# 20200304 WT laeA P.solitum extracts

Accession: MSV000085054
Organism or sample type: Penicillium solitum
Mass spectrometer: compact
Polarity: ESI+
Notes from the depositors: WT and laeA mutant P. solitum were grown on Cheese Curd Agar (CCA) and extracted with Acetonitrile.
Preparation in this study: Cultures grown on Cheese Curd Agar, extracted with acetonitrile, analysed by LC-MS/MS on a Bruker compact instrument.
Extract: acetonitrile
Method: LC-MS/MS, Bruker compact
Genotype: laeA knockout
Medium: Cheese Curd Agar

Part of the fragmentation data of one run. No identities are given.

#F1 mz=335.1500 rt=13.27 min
**major (20-100%)** 225.043 333.151
**minor (0-20%)** 165.018 167.011 170.995 172.990 174.992 176.996 184.984 185.008 187.005 189.007 197.048 199.002 201.001 201.996 203.020 204.019 207.047 209.012 211.027 215.026 217.036 223.019 226.051 227.053 239.065 253.073 265.078 267.080 277.091 278.086 279.093 280.096 281.084 331.134

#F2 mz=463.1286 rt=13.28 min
**major (20-100%)** 207.033 223.064 224.065 225.044 281.052 282.052 299.063 300.062
**minor (0-20%)** 149.044 167.056 208.032 226.042 227.042 266.999 283.048 285.011 286.010 297.085 301.059 355.074 356.072

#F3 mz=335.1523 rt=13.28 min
**major (20-100%)** 225.043 333.152
**minor (0-20%)** 165.015 170.995 174.990 179.009 184.986 185.013 187.005 189.004 191.001 193.050 198.999 199.016 203.017 223.024 226.049 227.043 229.046 239.061 265.071 279.087 280.099 281.092 331.133 335.156

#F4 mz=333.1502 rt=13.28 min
**major (20-100%)** 95.087 131.000 134.987 138.983 140.984 142.998 146.989 149.009 150.980 151.994 152.995 154.995 157.018 163.012 164.998 165.019 167.009 168.998 169.013 171.001 171.028 175.009 175.996 177.021 179.009 183.007 184.989 185.016 189.008 191.007 199.000 203.033 205.049 227.057 281.102 283.114

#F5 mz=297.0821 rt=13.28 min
**major (20-100%)** 95.085 102.087 109.100 207.033 225.047 225.114 248.999 249.989 256.265 265.015 266.996 283.031
**minor (0-20%)** 106.048 107.052 107.084 119.087 129.055 135.112 149.020 153.126 154.120 163.150 169.122 170.134 185.871 205.028 209.012 210.015 229.010 257.259 257.279 261.132 266.023 268.006 281.044 284.038

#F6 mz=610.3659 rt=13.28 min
**major (20-100%)** 224.050 238.065 330.127 332.145 333.152
**minor (0-20%)** 129.970 155.985 170.004 173.999 188.012 198.033 210.035 212.048 216.060 225.054 226.065 237.054 255.072 263.073 264.077 274.062 276.081 278.090 282.101 284.120 286.134 289.086 303.106 312.121 318.243 326.096 327.108 328.111 329.118 331.133 334.155

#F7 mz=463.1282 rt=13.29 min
**major (20-100%)** 207.032 223.065 224.064 225.044 281.052 282.053 299.063
**minor (0-20%)** 149.043 208.030 226.045 227.040 267.000 283.051 285.011 297.082 300.063 301.063 355.072 356.067

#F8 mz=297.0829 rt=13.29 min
**major (20-100%)** 95.087 97.100 105.071 107.087 109.100 135.120 225.044 256.262 257.269 265.023 283.035 284.035
**minor (0-20%)** 97.078 99.046 100.073 106.040 108.024 109.875 116.102 119.082 121.102 127.116 127.881 137.101 169.974 190.014 197.162 207.025 209.089 225.142 248.988 251.013 266.026 266.999 268.009 281.062

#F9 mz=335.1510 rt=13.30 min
**major (20-100%)** 225.042 227.040 333.152
**minor (0-20%)** 167.013 170.992 171.993 174.987 179.036 181.051 183.034 184.986 185.012 187.005 189.002 191.004 193.024 199.004 200.999 203.019 207.017 207.041 207.066 211.024 213.017 215.015 229.051 241.045 243.063 253.076 279.089 280.089 281.085 281.109 331.140 333.222 335.150

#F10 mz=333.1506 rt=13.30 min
**major (20-100%)** 126.981 130.999 134.991 140.995 143.001 150.984 151.005 151.993 152.996 153.018 155.002 157.014 163.000 164.997 165.016 167.007 169.016 170.995 174.992 175.996 176.996 180.997 182.993 183.029 184.984 185.010 189.008 191.013 197.015 198.999 199.025 203.031 210.028 214.045 225.055 229.066

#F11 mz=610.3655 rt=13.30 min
**major (20-100%)** 330.130 332.148 333.153
**minor (0-20%)** 108.093 151.995 174.000 184.015 196.019 198.031 210.034 212.052 216.067 224.048 236.049 238.065 250.067 255.065 263.075 264.081 268.074 276.084 277.087 283.101 284.125 289.091 290.095 301.086 303.099 304.112 317.125 318.242 321.109 326.090 328.120 331.142 334.154

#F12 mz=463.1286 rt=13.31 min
**major (20-100%)** 207.032 223.064 224.062 225.045 281.052 299.062 300.063
**minor (0-20%)** 149.046 167.054 208.031 226.045 227.038 266.999 282.053 283.050 285.011 297.083 301.060 355.075

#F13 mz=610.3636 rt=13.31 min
**major (20-100%)** 264.081 318.243 328.117 330.129 332.145 333.152
**minor (0-20%)** 155.984 159.981 169.994 188.019 198.035 210.033 211.042 223.036 224.052 225.055 237.067 238.062 255.075 262.066 263.074 274.063 276.086 277.086 280.094 282.114 284.121 289.091 290.101 302.096 303.104 312.123 317.120 326.092 331.129 334.162

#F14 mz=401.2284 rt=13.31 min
**major (20-100%)** 399.309
**minor (0-20%)** 109.108 123.073 125.095 129.017 185.010 283.269 289.091 311.290

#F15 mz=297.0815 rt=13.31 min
**major (20-100%)** 95.086 105.070 107.084 109.102 111.079 119.087 121.101 135.113 169.121 225.133 256.260 266.998
**minor (0-20%)** 102.092 107.101 117.069 117.960 125.095 133.104 135.076 152.014 162.984 167.013 168.034 185.017 187.159 189.129 200.199 202.040 227.038 248.995 249.987 265.011 268.019 281.052 283.062 295.210

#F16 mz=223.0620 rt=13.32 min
**major (20-100%)** 96.937 96.972 97.970 114.953 116.971 126.971 137.969 141.938 207.037 210.009
**minor (0-20%)** 97.944 98.897 99.003 99.970 100.894 109.971 110.956 113.943 113.962 118.941 121.085 127.942 127.980 130.979 132.962 133.037 160.982 169.891 170.002 178.982 182.987 189.035 191.007 191.999 209.032 221.025

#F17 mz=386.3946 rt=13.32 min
**major (20-100%)** 116.050 127.999 128.138 136.041 146.129 166.872 169.045 170.959 188.881 223.059 225.036 231.016 232.001 243.895 251.043 256.065 267.155 270.077 283.183 285.003 288.276 296.332 297.284 301.209 319.259 324.347 325.173 326.201 338.384 350.379 351.385 365.205 368.406 369.401 386.396
**minor (0-20%)** 147.082

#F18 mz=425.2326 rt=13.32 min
**major (20-100%)** 139.110 163.079 165.088 171.005 189.018 311.091 313.104 423.216
**minor (0-20%)** 95.088 96.093 97.100 122.073 123.084 124.081 127.071 128.144 151.010 154.143 155.993 159.127 185.134 255.060 281.145 289.120 299.142 301.140 313.163 314.112 315.078 315.126 318.344 330.803 336.200 365.204 385.201 423.273

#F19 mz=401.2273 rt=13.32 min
**major (20-100%)** 125.097 399.311
**minor (0-20%)** 105.069 137.995 143.992 149.021 150.108 171.010 176.142 184.989 241.967 249.095 252.949 283.265 287.092 297.288 311.286 313.151 314.150 399.217

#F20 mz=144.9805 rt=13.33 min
**major (20-100%)** 103.957 121.967 123.965 131.963 133.962
**minor (0-20%)** 95.968 96.949 102.029 104.005 105.951 116.970 127.963 135.980 141.958

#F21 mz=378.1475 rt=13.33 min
**major (20-100%)** 113.976 149.023 188.027 213.032 261.059 263.071 281.077
**minor (0-20%)** 95.082 107.084 109.984 113.056 120.077 128.000 142.008 147.996 151.989 154.013 163.013 165.008 165.973 173.998 180.020 200.022 201.027 211.030 216.031 222.036 227.049 239.056 239.073 241.044 243.076 299.091 303.105 328.126 376.305

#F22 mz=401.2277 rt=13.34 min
**major (20-100%)** 399.313
**minor (0-20%)** 95.090 125.101 129.021 134.057 140.141 141.088 145.100 149.025 155.009 158.105 171.011 184.982 185.050 189.015 203.112 205.017 217.104 218.042 230.046 283.260 289.100 301.148 311.297 313.181 317.182 318.215 319.193 335.187 336.188 399.235 399.447

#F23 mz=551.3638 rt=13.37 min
**major (20-100%)** 113.977 127.991 129.971 141.970 142.004 142.020 143.987 159.985 170.001 184.017 188.012 198.031 202.025 282.131 283.137 284.140 299.133 301.147 319.158 323.203
**minor (0-20%)** 131.991 147.985 155.985 156.025 168.003 173.998 212.050 226.065 240.077 280.106 281.113 312.167 333.167 383.189 384.190 401.203

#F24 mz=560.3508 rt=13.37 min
**major (20-100%)** 159.983 237.055 250.071 251.185 263.073 289.099 317.121 328.124 330.125 332.150 333.159 499.404 517.402
**minor (0-20%)** 95.087 129.972 147.083 173.992 181.999 192.035 196.017 198.032 210.039 222.042 224.067 228.065 230.070 245.228 275.078 276.084 278.090 282.275 286.138 301.095 305.225 314.177 331.137

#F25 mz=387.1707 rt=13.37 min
**major (20-100%)** 223.060 385.289
**minor (0-20%)** 102.072 107.087 112.118 115.963 119.086 120.088 121.061 121.099 132.094 135.081 139.117 163.145 171.016 173.081 187.006 191.006 193.007 198.149 207.029 225.041 245.111 259.052 266.881 267.172 270.247 281.051 285.168 299.079 306.189 318.234 320.246 338.370 338.404 368.391

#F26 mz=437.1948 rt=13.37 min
**major (20-100%)** 319.195 437.193
**minor (0-20%)** 95.084 104.070 109.100 114.066 123.121 133.099 145.014 146.105 148.019 149.024 154.124 155.069 165.012 167.998 171.044 174.014 205.013 209.053 225.132 236.964 242.069 245.022 258.052 283.097 290.237 301.976 303.117 315.192 337.201 338.210 344.122 351.181 391.263 415.220

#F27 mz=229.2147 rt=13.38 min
**major (20-100%)** 97.065 105.076 118.966 128.964 129.973
**minor (0-20%)** 95.086 97.943 97.990 100.930 101.063 101.963 103.077 104.952 108.044 109.102 112.959 113.968 116.113 116.948 116.977 119.971 121.988 131.007 135.097 135.952 137.987 151.020 152.010 153.995 165.985 167.857 181.888 183.090 202.213 206.997 207.192

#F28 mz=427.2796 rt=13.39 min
**major (20-100%)** 95.087 96.093 97.108 98.105 109.105 139.118 142.940 152.065 165.090 165.123 167.039 172.026 184.016 184.985 185.120 188.033 198.217 203.126 265.056 281.979 283.244 289.093 309.284 311.291 316.141 317.145 321.196 333.133 346.158 347.237 360.251 380.266 381.196 395.185 401.134 427.279

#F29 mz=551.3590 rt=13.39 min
**major (20-100%)** 115.957 127.993 129.970 131.985 141.969 142.008 155.987 159.981 170.002 173.995 184.019 188.014 198.033 202.029 281.131 282.124 283.134 284.137 301.144 319.154 337.169
**minor (0-20%)** 113.976 143.987 160.985 168.005 182.043 185.019 188.056 208.093 209.091 212.089 226.061 280.107 299.130 300.151 397.214

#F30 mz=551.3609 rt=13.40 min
**major (20-100%)** 115.955 127.992 129.972 131.988 141.969 142.006 155.987 159.981 170.001 173.995 184.020 188.015 198.030 202.029 282.128 283.130 301.149 319.158
**minor (0-20%)** 113.975 143.985 151.987 158.000 170.036 173.961 194.038 198.053 212.059 226.069 240.079 284.145 284.172 299.150 319.187 383.181 401.199 549.342

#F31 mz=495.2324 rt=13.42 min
**major (20-100%)** 235.093 383.117 493.316 495.237
**minor (0-20%)** 124.114 133.087 133.108 146.038 148.966 149.059 159.084 161.054 169.972 185.056 193.017 203.113 235.054 240.101 241.121 243.127 249.964 253.112 255.065 282.132 282.203 301.135 301.183 303.141 323.147 327.196 367.141 384.105 390.236 430.289 462.343 493.447

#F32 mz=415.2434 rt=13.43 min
**major (20-100%)** 116.056 119.086 120.089 155.111 183.031 189.017 301.066 301.142 303.112 413.319 415.241
**minor (0-20%)** 107.087 111.046 118.091 133.032 135.077 140.021 141.960 143.130 153.099 160.979 168.984 171.006 176.998 191.987 201.047 202.033 236.080 271.045 273.063 285.162 297.280 302.071 345.180 347.385 413.200

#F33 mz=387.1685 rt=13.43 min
**major (20-100%)** 385.291
**minor (0-20%)** 97.984 107.928 123.123 133.107 151.165 157.013 176.990 185.148 208.034 210.087 216.977 223.072 242.845 249.037 262.841 267.164 279.985 287.151 294.318 295.323 301.311 306.183 318.241 320.257 343.239 346.168 368.398 370.216 373.002 385.376

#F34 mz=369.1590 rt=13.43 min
**major (20-100%)** 97.969 113.963 113.978 116.970 118.969 126.965 127.989 128.961 130.991 137.987 141.961 141.992 142.995 145.016 151.998 152.997 157.026 158.995 160.972 167.007 167.037 170.993 173.011 174.989 176.983 177.005 184.988 186.982 187.023 189.006 190.007 191.003 199.010 200.992 213.043 324.331

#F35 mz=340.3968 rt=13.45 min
**major (20-100%)** 340.393
**minor (0-20%)** 95.047 95.083 96.097 97.103 98.976 109.103 111.086 111.112 113.963 121.100 126.986 127.991 131.001 135.122 139.995 142.008 142.159 147.112 149.026 161.084 167.022 170.006 170.019 182.055 187.021 189.000 205.911 213.152 219.092 224.058 243.039 261.068 270.009 305.150 338.258

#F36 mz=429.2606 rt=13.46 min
**major (20-100%)** 139.112 158.010 167.106 189.010 301.147 309.272 311.295 312.294 317.137 348.152 363.176 427.316 429.261
**minor (0-20%)** 121.101 127.965 130.071 147.950 152.075 155.099 170.998 180.055 180.921 185.122 189.031 199.016 214.080 238.129 309.310 315.116 316.131 317.909 346.164 349.147 370.300 407.179 427.255

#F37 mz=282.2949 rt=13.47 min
**major (20-100%)** 95.087 97.102 107.087 109.102 121.102
**minor (0-20%)** 95.050 96.088 97.067 98.101 99.098 100.077 101.078 105.067 109.063 110.104 111.080 112.083 114.126 116.970 118.966 119.086 122.102 123.080 123.115 125.100 133.102 135.117 147.115 149.133 161.130 163.144 177.168 199.873 200.866 218.868 242.239

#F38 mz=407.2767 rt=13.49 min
**major (20-100%)** 149.022 405.262
**minor (0-20%)** 97.969 109.117 113.096 120.019 133.091 141.955 142.060 150.030 159.975 166.010 167.029 168.028 170.013 173.004 177.003 187.007 188.013 189.030 204.044 207.074 217.028 283.127 300.139 321.171 335.168 405.335 407.271

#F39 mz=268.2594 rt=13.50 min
**major (20-100%)** 95.085 97.064 97.101 100.075 102.091 111.084 118.968 140.992 141.988 156.892 228.232 229.028 268.262
**minor (0-20%)** 97.122 103.076 107.057 109.098 110.110 116.964 121.101 131.987 136.062 140.972 146.973 156.008 158.996 160.092 165.020 166.981 170.188 172.006 176.987 213.867 224.074 237.908 242.873

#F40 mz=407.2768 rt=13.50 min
**major (20-100%)** 149.024 150.028 405.268
**minor (0-20%)** 97.968 115.954 127.109 128.013 130.998 140.998 141.959 142.004 144.960 144.984 156.962 167.035 169.031 170.005 173.018 179.900 181.047 183.973 199.014 202.022 213.050 259.298 265.982 283.109 283.127 295.179 296.152 301.152 305.150 313.156 319.179 335.169 339.173
